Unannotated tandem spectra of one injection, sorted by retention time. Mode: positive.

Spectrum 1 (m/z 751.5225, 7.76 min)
(125.097 1)
(171.104 1)
(227.130 1)
(748.443 2)
(749.450 6)
(751.522 100)

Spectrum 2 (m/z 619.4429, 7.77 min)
(289.944 1)
(323.261 1)
(329.964 1)
(331.956 2)
(351.964 1)
(353.959 1)
(393.973 4)
(413.980 2)
(415.976 2)
(455.993 3)
(457.987 1)
(475.996 3)
(477.992 6)
(540.010 18)
(541.015 1)
(558.021 4)
(617.372 3)
(619.443 100)

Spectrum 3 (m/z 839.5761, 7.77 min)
(125.098 1)
(153.094 1)
(209.120 1)
(227.130 2)
(835.479 1)
(836.487 2)
(837.498 5)
(839.576 100)

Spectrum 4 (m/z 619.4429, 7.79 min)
(269.938 1)
(289.947 1)
(290.930 1)
(331.956 1)
(351.963 1)
(353.958 1)
(393.974 2)
(413.980 2)
(415.973 1)
(455.991 2)
(457.987 1)
(475.996 3)
(477.993 4)
(540.011 12)
(541.013 1)
(558.022 4)
(617.376 1)
(619.443 100)

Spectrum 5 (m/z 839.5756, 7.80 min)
(121.102 1)
(173.098 1)
(227.131 1)
(245.140 2)
(279.194 1)
(293.220 1)
(327.294 1)
(497.387 1)
(835.485 1)
(835.522 1)
(836.502 2)
(837.498 6)
(839.575 100)

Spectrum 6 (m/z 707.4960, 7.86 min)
(125.096 1)
(227.130 1)
(704.445 1)
(705.429 3)
(707.497 100)

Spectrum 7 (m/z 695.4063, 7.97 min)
(125.096 4)
(145.105 2)
(153.092 2)
(171.101 4)
(211.097 8)
(227.131 7)
(281.176 6)
(293.215 2)
(321.239 3)
(423.201 3)
(437.219 15)
(438.218 2)
(507.296 19)
(508.297 6)
(535.338 2)
(692.418 10)
(693.424 33)
(695.404 100)

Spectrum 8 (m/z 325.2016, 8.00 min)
(67.056 5)
(93.070 6)
(107.087 7)
(133.102 6)
(186.224 8)
(269.140 10)
(325.201 100)

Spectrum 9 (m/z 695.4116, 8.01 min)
(97.103 6)
(121.105 5)
(125.097 7)
(155.107 7)
(171.107 6)
(191.109 6)
(211.098 7)
(227.130 20)
(293.209 5)
(321.242 7)
(437.219 9)
(505.320 6)
(507.299 9)
(677.444 6)
(691.430 6)
(692.414 27)
(693.428 84)
(695.419 100)

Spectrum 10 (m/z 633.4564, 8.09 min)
(125.100 1)
(133.105 1)
(145.100 1)
(149.059 1)
(179.110 1)
(189.114 1)
(193.120 1)
(263.171 1)
(275.202 1)
(291.124 1)
(317.175 4)
(335.189 2)
(407.242 1)
(477.284 1)
(630.404 3)
(631.388 8)
(631.417 9)
(633.458 100)

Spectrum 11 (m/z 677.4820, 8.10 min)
(83.087 2)
(109.104 2)
(147.120 2)
(171.105 1)
(184.076 2)
(187.107 2)
(189.128 2)
(191.104 2)
(227.130 5)
(245.140 2)
(347.226 1)
(351.222 2)
(419.247 2)
(493.314 2)
(505.314 2)
(674.431 7)
(675.429 17)
(677.482 100)

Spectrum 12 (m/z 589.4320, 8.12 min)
(109.101 2)
(111.081 1)
(121.101 1)
(125.097 1)
(147.115 1)
(155.108 1)
(227.131 2)
(285.194 1)
(377.243 1)
(411.360 1)
(431.280 1)
(558.017 1)
(571.361 1)
(586.381 1)
(587.356 9)
(587.391 6)
(587.549 3)
(589.431 100)

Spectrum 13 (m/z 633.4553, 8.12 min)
(97.102 1)
(109.101 2)
(121.099 2)
(207.099 1)
(207.137 1)
(223.095 1)
(227.129 1)
(235.102 1)
(249.116 1)
(291.157 1)
(317.174 6)
(335.186 1)
(363.216 1)
(405.226 2)
(419.241 1)
(630.411 4)
(631.422 14)
(633.456 100)

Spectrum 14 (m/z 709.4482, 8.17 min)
(125.098 5)
(133.103 5)
(139.113 8)
(157.086 5)
(171.103 7)
(211.094 7)
(227.128 14)
(251.141 5)
(437.220 6)
(519.318 8)
(521.344 8)
(525.327 5)
(528.430 7)
(705.458 4)
(706.427 36)
(707.432 86)
(707.483 71)
(709.448 100)

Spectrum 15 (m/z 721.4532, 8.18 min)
(135.120 4)
(171.102 7)
(213.109 6)
(227.130 13)
(293.210 5)
(333.199 4)
(351.213 5)
(383.213 6)
(391.210 4)
(419.244 5)
(423.200 6)
(503.291 5)
(531.323 7)
(680.432 4)
(703.445 5)
(718.453 30)
(719.439 87)
(721.459 100)

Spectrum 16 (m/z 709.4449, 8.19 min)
(83.088 5)
(125.098 9)
(133.102 4)
(135.080 4)
(165.092 5)
(195.102 5)
(207.104 5)
(211.095 5)
(227.132 15)
(275.201 6)
(339.190 4)
(437.216 9)
(519.330 6)
(521.321 7)
(565.326 5)
(706.439 26)
(707.433 68)
(709.445 100)

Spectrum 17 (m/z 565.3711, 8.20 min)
(133.085 4)
(135.121 4)
(137.104 3)
(163.072 3)
(223.136 3)
(249.152 6)
(251.129 3)
(282.285 8)
(283.286 4)
(321.238 5)
(347.216 3)
(419.248 4)
(453.233 3)
(465.294 4)
(562.345 11)
(562.384 10)
(563.357 90)
(565.372 100)

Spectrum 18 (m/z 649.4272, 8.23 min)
(95.086 4)
(147.115 4)
(149.101 4)
(151.112 8)
(161.095 6)
(177.090 5)
(221.118 5)
(291.199 4)
(321.139 4)
(333.169 4)
(349.204 5)
(489.322 5)
(491.348 6)
(493.355 5)
(531.333 6)
(646.407 19)
(647.417 100)
(649.431 73)

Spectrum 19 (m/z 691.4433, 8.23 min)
(123.044 12)
(125.097 7)
(151.111 9)
(167.109 9)
(171.103 11)
(184.074 8)
(227.129 21)
(323.182 8)
(347.222 8)
(393.188 7)
(416.238 7)
(481.361 7)
(505.318 7)
(531.357 7)
(575.362 7)
(688.415 31)
(689.420 100)
(691.441 98)

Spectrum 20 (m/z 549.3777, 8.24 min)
(375.176 4)
(431.240 4)
(509.281 12)
(510.283 5)
(546.356 11)
(546.408 33)
(547.364 100)
(549.378 73)

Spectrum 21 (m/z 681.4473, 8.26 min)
(125.097 11)
(133.102 6)
(153.090 6)
(157.088 7)
(167.106 7)
(171.102 14)
(189.115 12)
(213.112 9)
(227.129 23)
(492.311 6)
(493.352 9)
(495.338 6)
(497.346 9)
(635.380 6)
(678.429 33)
(678.485 28)
(679.426 100)
(681.439 69)

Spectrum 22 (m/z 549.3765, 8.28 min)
(142.126 2)
(319.109 3)
(375.176 6)
(509.281 16)
(510.285 4)
(546.353 13)
(546.409 18)
(547.363 76)
(549.378 100)

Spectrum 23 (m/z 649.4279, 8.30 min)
(123.079 4)
(133.101 4)
(135.117 5)
(153.093 4)
(155.145 4)
(163.112 6)
(173.133 5)
(191.105 5)
(277.138 5)
(349.200 4)
(363.216 4)
(491.339 7)
(493.352 7)
(533.351 5)
(646.355 5)
(646.415 23)
(647.418 100)
(649.428 94)

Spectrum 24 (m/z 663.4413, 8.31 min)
(123.042 6)
(125.058 5)
(193.119 6)
(259.173 7)
(265.142 6)
(303.203 5)
(305.165 6)
(317.173 11)
(349.200 6)
(361.234 6)
(399.212 6)
(417.235 6)
(475.321 10)
(545.346 9)
(547.317 8)
(547.363 14)
(660.416 22)
(661.427 100)

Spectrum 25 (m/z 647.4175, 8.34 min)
(81.070 7)
(97.066 6)
(107.087 6)
(193.122 5)
(201.128 5)
(211.097 5)
(275.163 5)
(349.201 5)
(439.361 5)
(489.339 5)
(505.288 5)
(529.350 7)
(530.347 5)
(531.374 6)
(644.414 12)
(645.395 70)
(645.435 50)
(647.418 100)

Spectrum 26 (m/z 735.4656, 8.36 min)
(177.125 4)
(207.143 4)
(211.098 6)
(227.131 6)
(245.146 4)
(251.128 4)
(393.219 4)
(421.263 4)
(437.212 9)
(507.301 5)
(547.366 8)
(548.370 4)
(617.373 5)
(717.462 4)
(718.461 5)
(732.464 22)
(733.474 76)
(735.466 100)

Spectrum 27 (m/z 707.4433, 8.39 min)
(125.099 6)
(151.114 8)
(211.095 8)
(227.128 10)
(249.114 5)
(265.146 7)
(321.207 6)
(363.189 7)
(437.210 8)
(517.345 6)
(519.331 10)
(520.334 7)
(547.366 12)
(591.392 6)
(704.448 41)
(705.431 69)
(705.465 77)
(707.440 100)

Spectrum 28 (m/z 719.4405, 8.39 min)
(125.094 4)
(163.112 5)
(171.103 7)
(227.130 10)
(237.111 4)
(265.140 5)
(353.206 8)
(401.230 5)
(419.244 5)
(531.331 5)
(533.350 5)
(545.344 5)
(546.353 5)
(563.351 6)
(699.470 5)
(716.466 11)
(717.452 58)
(719.435 100)

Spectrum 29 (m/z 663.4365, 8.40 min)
(99.079 6)
(125.096 13)
(191.103 7)
(221.116 7)
(305.179 9)
(307.154 6)
(317.178 10)
(319.229 6)
(347.223 6)
(479.307 7)
(545.344 18)
(547.333 8)
(547.362 11)
(605.402 7)
(660.372 8)
(660.433 23)
(661.423 88)
(663.442 100)

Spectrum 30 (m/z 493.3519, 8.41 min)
(107.088 5)
(133.102 7)
(147.117 5)
(149.099 5)
(189.165 5)
(203.143 3)
(209.119 4)
(211.094 7)
(249.149 5)
(321.245 3)
(491.338 55)
(493.353 100)

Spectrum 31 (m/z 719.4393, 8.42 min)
(95.086 4)
(171.102 5)
(193.085 5)
(211.101 4)
(227.130 10)
(265.148 4)
(275.201 5)
(289.177 5)
(393.235 5)
(419.242 6)
(423.207 5)
(531.332 6)
(533.350 5)
(601.354 4)
(715.466 4)
(716.447 15)
(717.446 64)
(719.440 100)

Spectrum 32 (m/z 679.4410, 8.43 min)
(109.066 7)
(123.042 7)
(133.101 7)
(141.093 9)
(153.091 8)
(189.116 7)
(227.130 10)
(305.175 8)
(363.225 7)
(405.322 7)
(491.332 9)
(493.339 9)
(519.347 7)
(535.341 7)
(563.360 8)
(676.449 31)
(677.435 99)
(677.456 100)

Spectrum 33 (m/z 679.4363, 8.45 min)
(125.062 4)
(151.112 6)
(155.107 5)
(227.127 8)
(245.141 9)
(293.210 5)
(349.281 6)
(363.214 4)
(377.228 4)
(381.190 5)
(409.221 5)
(491.305 5)
(635.413 5)
(676.448 21)
(676.509 5)
(677.425 67)
(677.479 100)
(679.439 65)

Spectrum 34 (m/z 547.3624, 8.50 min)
(109.101 2)
(249.115 2)
(261.150 3)
(275.164 2)
(321.242 2)
(361.232 2)
(403.239 2)
(429.257 3)
(435.274 3)
(544.334 5)
(545.346 28)
(545.403 64)
(547.365 100)

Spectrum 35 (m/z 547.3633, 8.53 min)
(313.271 3)
(545.351 40)
(545.404 100)
(547.363 83)

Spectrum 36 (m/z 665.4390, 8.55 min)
(125.096 5)
(140.071 5)
(181.088 4)
(209.154 5)
(211.097 5)
(289.187 5)
(311.296 15)
(335.192 5)
(337.190 5)
(347.219 10)
(349.202 6)
(423.325 4)
(519.334 5)
(549.367 6)
(647.423 7)
(662.435 26)
(663.435 72)
(665.437 100)

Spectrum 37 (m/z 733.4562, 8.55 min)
(125.095 6)
(127.076 3)
(149.095 3)
(211.095 4)
(227.129 8)
(369.225 3)
(405.228 4)
(433.218 3)
(435.216 3)
(437.211 6)
(443.304 3)
(459.265 3)
(545.352 15)
(547.357 6)
(615.378 3)
(730.450 15)
(731.466 43)
(733.459 100)

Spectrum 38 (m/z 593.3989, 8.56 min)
(123.082 5)
(123.117 5)
(155.107 5)
(181.087 5)
(211.095 5)
(317.176 8)
(318.175 8)
(405.283 5)
(411.364 63)
(412.368 19)
(466.269 4)
(551.375 4)
(575.386 5)
(590.375 18)
(590.427 22)
(591.282 5)
(591.393 78)
(593.399 100)

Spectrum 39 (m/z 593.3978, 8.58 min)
(81.070 10)
(135.118 7)
(171.102 6)
(195.102 5)
(227.127 6)
(291.158 7)
(293.210 6)
(317.175 9)
(318.183 9)
(319.191 6)
(407.325 5)
(411.366 19)
(412.367 9)
(545.343 5)
(547.350 6)
(590.434 47)
(591.390 100)
(593.401 99)

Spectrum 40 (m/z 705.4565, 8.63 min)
(109.100 6)
(125.098 9)
(140.070 5)
(153.093 5)
(171.101 9)
(227.131 7)
(245.138 5)
(415.247 5)
(519.325 9)
(545.347 7)
(547.374 6)
(581.337 10)
(685.493 5)
(702.432 27)
(702.468 25)
(703.341 5)
(703.442 59)
(705.452 100)

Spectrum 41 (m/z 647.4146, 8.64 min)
(109.100 6)
(123.046 6)
(133.102 5)
(171.103 6)
(263.164 5)
(305.174 6)
(317.168 7)
(345.205 6)
(349.160 8)
(377.225 7)
(461.273 7)
(489.308 5)
(529.353 11)
(531.334 7)
(532.373 7)
(644.422 16)
(645.403 53)
(647.415 100)

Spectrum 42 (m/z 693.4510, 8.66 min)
(127.114 7)
(153.091 7)
(167.105 8)
(175.115 7)
(177.088 6)
(189.113 7)
(227.130 8)
(235.133 7)
(361.237 12)
(377.248 6)
(439.235 8)
(493.243 6)
(533.351 6)
(659.450 6)
(689.466 7)
(690.445 25)
(691.450 100)
(693.457 96)

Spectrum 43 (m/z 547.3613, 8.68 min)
(131.086 3)
(227.131 3)
(233.110 3)
(263.164 3)
(298.350 6)
(321.245 3)
(361.239 2)
(431.270 4)
(503.335 2)
(509.326 3)
(544.337 4)
(544.390 3)
(545.346 51)
(545.394 24)
(547.363 100)

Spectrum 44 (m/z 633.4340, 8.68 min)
(125.096 5)
(133.099 7)
(135.119 4)
(137.098 5)
(151.110 5)
(191.105 5)
(319.187 4)
(323.255 5)
(333.172 15)
(334.180 5)
(401.231 5)
(431.277 5)
(491.365 5)
(517.316 4)
(519.322 7)
(630.404 15)
(631.418 96)
(633.435 100)

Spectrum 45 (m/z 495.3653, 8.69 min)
(95.086 6)
(109.102 6)
(121.066 7)
(127.074 6)
(133.101 6)
(139.076 9)
(163.073 6)
(167.072 8)
(241.106 6)
(245.141 5)
(249.164 6)
(251.127 5)
(441.211 6)
(449.347 7)
(492.334 24)
(493.317 27)
(493.352 44)
(495.365 100)

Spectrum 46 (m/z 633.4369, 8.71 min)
(133.103 5)
(197.121 5)
(209.119 5)
(217.120 5)
(221.115 5)
(237.109 6)
(295.150 5)
(305.171 4)
(317.175 4)
(333.167 22)
(339.244 4)
(363.216 6)
(489.324 4)
(491.320 5)
(517.320 5)
(630.408 18)
(631.419 100)
(633.439 97)

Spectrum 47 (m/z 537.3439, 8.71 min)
(133.101 5)
(163.107 6)
(181.084 5)
(195.103 7)
(225.075 9)
(233.116 8)
(234.129 5)
(235.132 6)
(313.278 7)
(493.352 7)
(497.279 6)
(521.354 6)
(534.354 13)
(535.355 35)
(535.398 30)
(537.344 100)

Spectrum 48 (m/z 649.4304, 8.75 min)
(109.101 6)
(167.106 5)
(181.085 6)
(189.090 5)
(223.134 5)
(307.193 6)
(337.208 6)
(365.156 5)
(431.284 4)
(465.326 5)
(477.291 5)
(533.343 5)
(591.404 6)
(617.388 6)
(631.390 6)
(646.436 20)
(647.419 100)
(649.429 67)

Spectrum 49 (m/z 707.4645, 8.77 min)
(153.095 5)
(171.105 5)
(211.094 6)
(247.132 7)
(257.194 5)
(335.182 5)
(409.226 7)
(461.280 5)
(503.335 5)
(507.316 5)
(521.330 5)
(546.343 5)
(549.380 5)
(561.348 6)
(647.442 5)
(663.444 5)
(704.471 26)
(705.461 100)

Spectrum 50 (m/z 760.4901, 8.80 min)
(147.117 4)
(171.102 5)
(179.071 3)
(189.116 6)
(211.102 3)
(215.182 4)
(227.127 10)
(235.172 3)
(289.188 4)
(299.146 3)
(333.210 3)
(335.189 3)
(363.178 3)
(379.210 4)
(703.449 3)
(757.470 23)
(758.495 13)
(760.491 100)

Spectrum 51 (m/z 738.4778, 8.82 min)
(107.085 3)
(123.047 2)
(149.132 2)
(155.108 2)
(167.107 4)
(177.094 5)
(211.096 2)
(217.102 3)
(217.141 2)
(223.139 2)
(227.128 3)
(261.149 2)
(505.363 2)
(531.292 2)
(549.371 3)
(735.470 32)
(736.473 17)
(738.476 100)

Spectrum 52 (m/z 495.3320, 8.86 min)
(109.101 11)
(121.100 7)
(135.118 9)
(137.100 6)
(165.055 5)
(173.131 7)
(175.148 7)
(189.165 8)
(193.119 7)
(195.100 6)
(249.182 6)
(355.212 5)
(492.334 22)
(493.350 100)

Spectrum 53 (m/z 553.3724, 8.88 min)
(298.351 3)
(507.370 8)
(550.379 5)
(550.630 100)
(551.392 12)
(551.633 51)
(553.372 48)

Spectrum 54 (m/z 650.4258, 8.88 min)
(89.060 2)
(117.090 1)
(133.085 1)
(135.116 1)
(140.070 1)
(147.116 1)
(213.128 1)
(339.184 1)
(422.264 1)
(531.366 1)
(532.372 1)
(533.378 1)
(589.418 1)
(647.413 11)
(647.444 11)
(648.419 6)
(648.463 6)
(650.423 100)

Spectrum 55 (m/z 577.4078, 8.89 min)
(123.043 4)
(137.096 3)
(151.111 3)
(161.097 3)
(261.160 3)
(279.156 3)
(313.276 3)
(337.242 3)
(393.237 2)
(517.313 3)
(574.390 5)
(575.387 32)
(577.407 100)

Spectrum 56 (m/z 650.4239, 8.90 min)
(123.082 1)
(127.077 1)
(153.090 2)
(165.092 1)
(191.109 1)
(211.094 1)
(237.109 1)
(335.217 1)
(407.239 1)
(449.334 1)
(461.287 1)
(531.355 2)
(535.355 1)
(647.420 16)
(647.462 15)
(648.419 6)
(648.463 7)
(650.422 100)

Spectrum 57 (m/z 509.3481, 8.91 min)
(109.102 5)
(135.117 5)
(163.078 5)
(175.148 4)
(197.082 16)
(253.109 5)
(313.275 15)
(390.270 5)
(452.367 5)
(506.356 11)
(507.328 25)
(507.359 27)
(509.346 100)

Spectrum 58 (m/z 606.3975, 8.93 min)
(133.101 1)
(163.109 1)
(207.101 1)
(209.081 1)
(213.130 1)
(263.164 1)
(283.265 1)
(305.174 1)
(317.174 1)
(333.165 1)
(335.190 1)
(359.219 2)
(489.325 1)
(490.285 1)
(603.439 11)
(604.360 1)
(604.445 7)
(606.397 100)

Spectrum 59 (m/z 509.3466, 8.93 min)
(83.087 3)
(109.102 7)
(123.042 4)
(195.061 4)
(197.079 22)
(231.136 3)
(257.247 3)
(313.277 10)
(323.255 4)
(506.359 11)
(507.356 18)
(509.347 100)

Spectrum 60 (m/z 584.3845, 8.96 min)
(95.085 1)
(121.104 2)
(161.093 2)
(167.108 1)
(179.106 1)
(189.114 1)
(223.095 1)
(227.127 1)
(291.167 1)
(295.155 1)
(313.288 1)
(318.179 1)
(396.358 1)
(558.012 1)
(581.390 6)
(582.307 1)
(582.375 2)
(584.383 100)

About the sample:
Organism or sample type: Homo sapiens
MS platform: maXis
Study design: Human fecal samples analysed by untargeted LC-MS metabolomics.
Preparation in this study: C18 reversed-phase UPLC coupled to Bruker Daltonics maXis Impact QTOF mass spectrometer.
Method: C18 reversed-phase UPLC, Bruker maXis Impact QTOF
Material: feces
Project: ONR - Human- QTOF
